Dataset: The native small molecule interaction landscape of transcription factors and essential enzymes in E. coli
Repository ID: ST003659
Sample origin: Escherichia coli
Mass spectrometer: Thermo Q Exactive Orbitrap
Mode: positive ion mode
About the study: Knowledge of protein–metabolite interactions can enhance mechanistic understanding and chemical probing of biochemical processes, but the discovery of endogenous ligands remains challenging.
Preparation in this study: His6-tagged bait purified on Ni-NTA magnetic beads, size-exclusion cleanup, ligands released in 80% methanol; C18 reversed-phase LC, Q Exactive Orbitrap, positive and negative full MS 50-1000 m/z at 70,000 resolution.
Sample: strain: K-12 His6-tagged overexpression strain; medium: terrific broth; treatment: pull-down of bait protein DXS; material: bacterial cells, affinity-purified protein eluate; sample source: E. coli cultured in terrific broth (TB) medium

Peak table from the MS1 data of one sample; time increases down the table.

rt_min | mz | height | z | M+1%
2.62 | 222.889 | 4.0e4 | - | -
2.62 | 575.110 | 3.6e4 | - | -
2.64 | 217.048 | 1.1e5 | - | -
2.68 | 195.066 | 3.7e4 | - | -
2.70 | 203.243 | 9.3e4 | - | -
2.72 | 186.911 | 4.9e4 | - | -
2.72 | 222.962 | 2.7e4 | - | -
2.74 | 116.962 | 1.1e5 | - | -
2.74 | 115.964 | 8.9e4 | - | -
2.74 | 180.101 | 3.9e4 | - | -
2.74 | 105.131 | 3.2e4 | - | -
2.77 | 199.073 | 9.9e4 | - | -
2.77 | 238.245 | 6.5e4 | - | -
2.77 | 261.883 | 3.7e4 | - | -
2.79 | 531.148 | 2.7e4 | - | -
2.81 | 403.980 | 3.5e4 | - | -
2.85 | 146.153 | 5.2e4 | - | -
2.87 | 203.242 | 4.3e4 | - | -
2.89 | 126.127 | 9.7e4 | - | -
2.89 | 255.219 | 4.1e4 | - | -
2.89 | 877.818 | 3.8e4 | - | -
2.92 | 261.073 | 7.4e4 | - | -
2.94 | 279.084 | 8.9e4 | - | -
2.96 | 367.148 | 4.4e4 | - | -
2.96 | 579.934 | 4.2e4 | - | -
2.96 | 414.032 | 3.3e4 | - | -
2.98 | 159.149 | 3.3e4 | - | -
3.00 | 480.298 | 3.8e4 | - | -
3.00 | 243.228 | 3.0e4 | - | -
3.04 | 1391.373 | 4.8e4 | - | -
3.07 | 226.904 | 4.6e4 | - | -
3.09 | 457.996 | 3.9e4 | - | -
3.09 | 233.043 | 3.8e4 | - | -
3.09 | 322.171 | 3.2e4 | - | -
3.11 | 293.172 | 9.0e4 | - | -
3.13 | 132.138 | 6.3e4 | - | -
3.15 | 339.007 | 3.4e4 | - | -
3.17 | 235.139 | 7.3e4 | - | -
3.17 | 309.168 | 4.9e4 | - | -
3.17 | 329.246 | 4.5e4 | - | -
